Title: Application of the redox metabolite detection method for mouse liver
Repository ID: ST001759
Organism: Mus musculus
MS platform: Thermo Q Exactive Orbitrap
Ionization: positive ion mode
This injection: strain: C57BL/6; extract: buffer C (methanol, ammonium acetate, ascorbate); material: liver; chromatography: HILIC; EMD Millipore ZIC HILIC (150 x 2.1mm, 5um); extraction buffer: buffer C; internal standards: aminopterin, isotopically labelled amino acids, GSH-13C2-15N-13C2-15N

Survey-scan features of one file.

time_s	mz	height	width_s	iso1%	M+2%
252	172.141	4.0e4	75	-	-
253	134.027	3.9e4	12	-	-
253	88.022	3.0e4	12	-	-
255	232.170	3.8e4	87	-	-
255	155.118	3.7e4	39	-	-
256	160.133	6.1e4	21	-	-
256	234.982	5.6e4	17	-	-
256	284.080	5.1e4	20	-	-
256	364.136	4.6e4	166	-	-
256	236.113	3.6e4	53	-	-
256	239.128	2.7e4	20	-	-
258	157.170	2.5e5	53	12	-
258	371.315	1.3e5	224	-	-
258	415.211	1.0e5	211	-	-
258	350.326	9.7e4	212	-	-
258	202.107	6.5e4	26	-	-
258	422.338	5.2e4	152	-	-
258	74.098	4.0e4	32	-	-
258	401.114	3.6e4	30	-	-
258	115.123	3.4e4	11	-	-
258	337.143	3.3e4	74	-	-
258	127.087	2.7e4	12	-	-
258	184.097	2.7e4	14	-	-
259	374.063	7.2e4	161	-	-
259	162.998	7.1e4	23	-	-
259	166.098	6.7e4	137	-	-
259	809.741	4.2e4	42	-	-
259	205.137	3.9e4	98	-	-
259	825.772	3.5e4	21	-	-
259	125.015	3.3e4	12	-	-
259	127.098	2.8e4	17	-	-
261	242.100	1.8e5	23	-	-
261	274.165	8.7e4	20	-	-
261	546.464	5.7e4	131	-	-
261	270.315	3.8e4	44	-	-
261	388.342	2.9e4	14	-	-
263	183.102	4.1e4	56	-	-
264	907.771	3.4e4	38	-	-
264	124.039	2.8e4	12	-	-
264	154.086	2.4e4	18	-	-
266	271.092	2.4e5	21	-	-
266	278.269	4.3e4	89	-	-
266	267.009	4.2e4	20	-	-
266	293.196	2.8e4	15	-	-
266	340.268	2.8e4	6	-	-
267	125.096	3.7e4	23	-	-
267	234.918	3.5e4	20	-	-
267	193.159	3.1e4	9	-	-
269	293.074	6.5e4	20	-	-
269	229.086	3.0e4	36	-	-
269	168.138	2.5e4	27	-	-
270	460.269	8.2e4	173	-	-
270	139.018	6.9e4	172	-	-
270	137.059	6.7e4	17	-	-
270	432.238	6.2e4	187	-	-
270	416.214	5.9e4	44	-	-
270	473.103	3.6e4	18	-	-
270	535.265	3.4e4	27	-	-
270	410.186	3.3e4	14	-	-
270	804.552	3.1e4	9	-	-
270	738.659	2.8e4	9	-	-
270	126.066	2.8e4	9	-	-
270	795.725	2.7e4	18	-	-
270	629.553	2.4e4	18	-	-
272	203.103	1.3e5	26	-	-
272	334.113	1.2e5	21	-	-
272	297.058	1.1e5	211	-	-
272	215.139	4.3e4	45	-	-
272	297.181	4.1e4	20	-	-
272	272.095	3.7e4	14	-	-
272	178.036	3.5e4	98	-	-
272	220.182	3.2e4	90	-	-
272	220.133	3.1e4	14	-	-
272	176.092	2.8e4	11	-	-
272	305.171	2.7e4	14	-	-
272	284.295	2.3e4	15	-	-
273	211.996	8.2e4	26	-	-
273	143.082	8.0e4	27	-	-
275	346.222	4.3e4	29	-	-
275	115.087	4.1e4	20	-	-
275	277.237	2.7e4	14	-	-
276	171.076	1.7e5	26	-	-
276	173.092	6.1e4	20	-	-
276	173.154	3.7e4	54	-	-
276	372.319	3.2e4	11	-	-
276	143.107	3.1e4	23	-	-
276	143.040	3.1e4	18	-	-
278	138.055	4.7e4	54	-	-
278	226.097	3.3e4	11	-	-
278	260.149	3.0e4	20	-	-
278	181.122	2.6e4	18	-	-
279	170.165	3.0e4	47	-	-
281	218.149	4.6e4	14	-	-
281	490.401	2.9e4	29	-	-
281	550.217	2.7e4	8	-	-
282	166.073	1.3e5	20	-	-
282	344.206	7.2e4	24	-	-
282	159.065	4.4e4	24	-	-
282	425.364	3.4e4	23	-	-
282	144.102	3.0e4	14	-	-
282	838.781	2.6e4	20	-	-
284	291.253	5.2e4	149	-	-
284	252.159	4.1e4	96	-	-
284	245.150	4.0e4	30	-	-
284	440.089	3.6e4	21	-	-
284	227.125	3.4e4	11	-	-
285	431.384	8.1e4	206	-	-
287	427.139	1.0e5	24	-	-
287	242.223	8.9e4	65	-	-
287	136.048	5.7e4	18	-	-
287	219.135	4.4e4	17	-	-
287	452.394	3.7e4	66	-	-
287	143.118	3.5e4	21	-	-
287	280.105	3.4e4	68	-	-
287	193.159	2.9e4	8	-	-
287	249.206	2.6e4	18	-	-
288	438.093	1.3e5	24	-	-
288	255.145	1.1e5	27	-	-
288	218.130	7.1e4	21	-	-
288	85.028	5.0e4	21	-	-
288	120.085	4.4e4	8	-	-
288	218.124	4.1e4	26	-	-
288	144.175	3.5e4	8	-	-
288	225.196	3.2e4	20	-	-
288	601.522	3.0e4	21	-	-
288	248.064	2.9e4	8	-	-
288	246.170	2.8e4	17	-	-
288	188.129	2.7e4	20	-	-
290	166.093	3.6e4	17	-	-
290	242.284	3.5e4	42	-	-
291	298.114	5.8e4	30	-	-
291	881.754	3.1e4	11	-	-
293	210.050	1.9e5	24	-	-
293	103.054	1.6e5	20	-	-
293	149.060	1.3e5	24	-	-
293	166.094	8.3e4	15	-	-
293	193.083	5.2e4	17	-	-
293	95.060	3.7e4	21	-	-
293	138.091	3.4e4	30	-	-
293	665.465	3.3e4	11	-	-
293	479.052	3.2e4	15	-	-
293	294.206	2.5e4	14	-	-
293	177.113	2.3e4	15	-	-
294	113.035	2.0e5	20	-	-
294	195.049	1.7e5	17	-	-
294	413.124	1.5e5	24	-	-
294	308.117	1.3e5	33	40	-
294	454.120	1.3e5	17	-	-
294	241.154	1.3e5	24	-	-
294	175.110	7.8e4	18	-	-
294	206.066	5.9e4	56	-	-
294	371.032	5.6e4	17	-	-
294	245.077	4.9e4	18	-	-
294	261.121	4.8e4	65	-	-
294	415.098	4.1e4	24	-	-
294	907.770	3.9e4	53	-	-
294	173.119	3.8e4	50	-	-
294	279.180	3.5e4	53	-	-
294	145.986	3.5e4	18	-	-
294	337.143	3.0e4	12	-	-
294	128.071	3.0e4	14	-	-
294	329.159	3.0e4	21	-	-
294	555.091	2.9e4	11	-	-
296	267.058	1.5e5	15	-	-
296	118.065	1.1e5	24	-	-
296	146.118	4.5e4	30	-	-
296	128.101	4.5e4	15	-	-
296	449.294	3.5e4	81	-	-
296	549.413	3.4e4	29	-	-
296	346.310	2.9e4	26	-	-
297	250.051	7.5e4	21	-	-
297	190.086	7.2e4	21	-	-
297	533.111	7.1e4	14	-	-
297	476.101	6.0e4	21	-	-
297	305.014	4.1e4	18	-	-
297	289.176	3.3e4	17	-	-
297	410.186	3.2e4	42	-	-
297	229.086	3.2e4	54	-	-
297	535.265	2.9e4	30	-	-
297	99.055	2.9e4	29	-	-
297	293.196	2.6e4	14	-	-
299	173.067	2.3e5	17	-	-
299	229.154	1.3e5	20	-	-
299	131.049	9.8e4	18	-	-
299	166.098	6.8e4	66	-	-
299	167.083	4.9e4	17	-	-
299	318.191	4.3e4	26	-	-
299	344.088	4.0e4	15	-	-
299	208.191	3.9e4	51	-	-
299	91.054	3.9e4	42	-	-
299	115.075	3.4e4	68	-	-
299	158.190	3.1e4	50	-	-
299	125.096	3.0e4	21	-	-
299	87.092	2.9e4	12	-	-
299	127.112	2.4e4	17	-	-
300	158.111	5.6e4	17	-	-
300	330.060	5.4e4	27	-	-
300	167.129	3.3e4	12	-	-
300	864.799	2.7e4	26	-	-
300	663.453	2.6e4	12	-	-
302	138.103	5.9e4	20	-	-
302	302.125	4.9e4	11	-	-
302	139.075	3.2e4	17	-	-
302	185.117	3.0e4	39	-	-
303	311.022	8.1e4	30	-	-
303	137.039	5.5e4	23	-	-
303	619.163	3.6e4	50	-	-
305	130.086	1.3e5	54	-	-
305	274.035	4.0e4	27	-	-
305	155.118	3.7e4	24	-	-
305	109.101	3.6e4	39	-	-
306	254.125	6.3e4	26	-	-
306	372.186	4.7e4	41	-	-
308	139.098	1.0e5	26	-	-
308	130.123	1.0e5	20	-	-
308	322.106	8.5e4	24	-	-
308	205.137	3.5e4	14	-	-
308	360.201	3.3e4	12	-	-
308	153.127	3.2e4	53	-	-
308	118.069	3.0e4	18	-	-
308	732.551	2.7e4	26	-	-
308	88.022	2.5e4	14	-	-
309	137.042	1.2e5	17	-	-
309	429.133	5.1e4	27	-	-
311	289.273	5.5e4	184	-	-
311	284.331	3.7e4	116	-	-
311	222.113	3.2e4	12	-	-
311	246.145	2.5e4	26	-	-
312	119.035	4.0e4	15	-	-
312	231.097	3.8e4	17	-	-
312	240.109	3.7e4	23	-	-
312	138.091	3.5e4	44	-	-
312	362.086	3.2e4	23	-	-
312	141.114	3.1e4	29	-	-
312	422.384	2.5e4	11	-	-
314	144.927	6.5e4	50	-	-
314	296.069	4.4e4	15	-	-
314	866.194	3.8e4	26	-	-
314	489.361	3.2e4	39	-	-
314	234.918	3.0e4	17	-	-
314	210.135	2.7e4	11	-	-
314	81.045	2.3e4	21	-	-
315	303.071	1.0e5	33	-	-
315	137.053	5.4e4	14	-	-
315	358.201	3.9e4	81	-	-
315	191.128	2.8e4	9	-	-
315	174.112	2.7e4	32	-	-
315	166.108	2.7e4	36	-	-
315	181.122	2.7e4	18	-	-
317	137.051	1.2e5	20	-	-
317	137.050	8.4e4	15	-	-
317	143.154	8.3e4	54	-	-
317	205.118	5.7e4	48	-	-
317	556.441	4.1e4	122	-	-
317	183.102	3.7e4	42	-	-
317	137.088	3.4e4	17	-	-
317	126.055	3.4e4	32	-	-
317	156.991	3.2e4	33	-	-
317	488.300	2.9e4	23	-	-
317	137.055	2.9e4	12	-	-
317	496.420	2.7e4	30	-	-
317	231.159	2.3e4	14	-	-
318	200.054	1.1e5	20	-	-
318	181.010	7.0e4	18	-	-
318	160.025	4.4e4	21	-	-
318	752.513	2.9e4	14	-	-
318	234.982	2.5e4	18	-	-
318	122.096	2.4e4	15	-	-
318	346.310	2.3e4	11	-	-
320	180.102	3.4e4	15	-	-
320	476.322	2.5e4	17	-	-
321	228.098	7.4e4	39	-	-
321	112.051	4.8e4	21	-	-
321	186.185	4.7e4	80	-	-
321	287.221	3.4e4	39	-	-
323	244.111	8.9e4	18	-	-
323	154.134	2.9e4	27	-	-
323	177.091	2.8e4	38	-	-
323	439.382	2.8e4	29	-	-
323	239.128	2.5e4	35	-	-
323	101.107	2.5e4	20	-	-
323	445.120	2.4e4	6	-	-
324	268.140	6.7e4	14	-	-
324	225.196	3.6e4	42	-	-
324	189.087	2.6e4	8	-	-
324	221.138	2.5e4	21	-	-
324	810.751	2.3e4	15	-	-
326	178.086	7.2e4	20	-	-
326	256.097	5.9e4	26	-	-
326	280.105	3.7e4	32	-	-
326	181.040	3.3e4	9	-	-
326	121.028	3.1e4	30	-	-
326	87.092	2.5e4	27	-	-
326	425.214	2.5e4	9	-	-
326	123.081	2.4e4	8	-	-
326	849.770	2.3e4	11	-	-
326	187.133	2.3e4	9	-	-
327	334.338	2.6e4	14	-	-
329	209.092	8.2e4	21	-	-
329	200.128	4.4e4	42	-	-
330	493.350	9.7e4	33	39	-
330	549.413	4.1e4	29	-	-
330	316.188	3.8e4	18	-	-
330	226.097	3.8e4	51	-	-
330	413.266	3.5e4	26	-	-
330	143.107	2.9e4	39	-	-
330	170.118	2.7e4	18	-	-
332	144.096	1.3e5	21	-	-
332	139.075	3.4e4	12	-	-
332	235.154	2.5e4	17	-	-
333	144.097	1.2e5	20	-	-
333	550.217	4.4e4	51	-	-
333	232.170	4.3e4	27	-	-
333	537.355	4.3e4	17	-	-
333	144.110	3.9e4	15	-	-
333	600.467	3.0e4	15	-	-
333	144.148	2.7e4	15	-	-
333	279.180	2.6e4	11	-	-
335	144.108	1.1e5	18	-	-
335	144.107	8.4e4	23	-	-
335	194.175	5.4e4	148	-	-
335	132.097	3.6e4	11	-	-
335	144.056	3.1e4	11	-	-
335	200.201	2.7e4	11	-	-
336	216.058	8.6e4	21	-	-
336	145.099	6.5e4	17	-	-
336	332.005	5.1e4	187	-	-
336	602.463	4.8e4	12	-	-
336	281.086	3.4e4	18	-	-
336	180.087	3.4e4	11	-	-
336	284.295	3.4e4	14	-	-
336	202.155	3.2e4	15	-	-
336	685.202	3.1e4	18	-	-
338	176.066	2.2e5	20	-	-
338	521.382	1.0e5	36	37	-
338	217.068	9.3e4	12	-	-
338	144.095	5.8e4	23	-	-
338	89.071	4.5e4	48	-	-
338	630.493	4.3e4	15	-	-
338	102.055	3.5e4	41	-	-
338	665.465	3.1e4	20	-	-
338	329.142	2.9e4	11	-	-
339	173.092	2.2e5	23	-	-
339	85.028	6.8e4	9	-	-
339	250.051	2.8e4	15	-	-
341	259.103	5.1e4	18	-	-
341	103.956	2.5e4	12	-	-
344	688.155	1.1e5	42	-	-
344	76.076	7.3e4	18	-	-
344	170.165	4.3e4	47	-	-
344	355.284	4.1e4	18	-	-
344	427.108	3.1e4	12	-	-
344	111.092	3.1e4	20	-	-
344	759.219	2.9e4	11	-	-
344	198.113	2.7e4	38	-	-
344	322.259	2.7e4	42	-	-
345	155.082	1.6e5	20	-	-
345	137.040	6.6e4	8	-	-
347	226.080	1.1e5	7	-	-
347	235.169	8.6e4	206	-	-
347	207.057	4.2e4	13	-	-
347	280.105	4.2e4	6	-	-
347	408.368	3.9e4	15	-	-
347	236.113	3.6e4	36	-	-
347	178.036	3.5e4	44	-	-
347	305.171	3.5e4	29	-	-
347	191.128	2.5e4	14	-	-
348	149.117	6.7e4	172	-	-
348	168.077	5.0e4	18	-	-
348	186.149	4.5e4	157	-	-
348	354.124	3.9e4	57	-	-
348	162.998	3.4e4	44	-	-
350	186.112	1.5e5	15	-	-
350	119.086	1.4e5	7	-	-
350	207.130	1.0e5	16	-	-
351	204.139	1.6e5	10	-	-
351	207.080	1.5e5	13	-	-
351	137.040	1.3e5	7	-	-
351	137.051	1.2e5	7	-	-
351	204.105	1.0e5	12	-	-
351	165.051	9.2e4	7	-	-
351	342.177	8.7e4	16	-	-
351	215.158	8.0e4	12	-	-
351	152.082	7.6e4	9	-	-
351	400.305	6.0e4	149	-	-
351	141.091	5.1e4	27	-	-
351	157.061	4.9e4	16	-	-
353	241.079	2.2e5	10	-	-
353	232.129	6.8e4	22	-	-
353	151.112	4.8e4	158	-	-
354	145.050	2.3e5	21	-	-
354	137.052	1.8e5	10	-	-
354	455.163	1.7e5	12	-	-
354	240.096	1.5e5	16	-	-
354	322.295	1.0e5	52	-	-
354	193.155	9.5e4	9	-	-
354	239.102	8.3e4	27	-	-
354	110.071	8.3e4	10	-	-
354	184.061	8.2e4	9	-	-
354	577.414	7.9e4	6	-	-
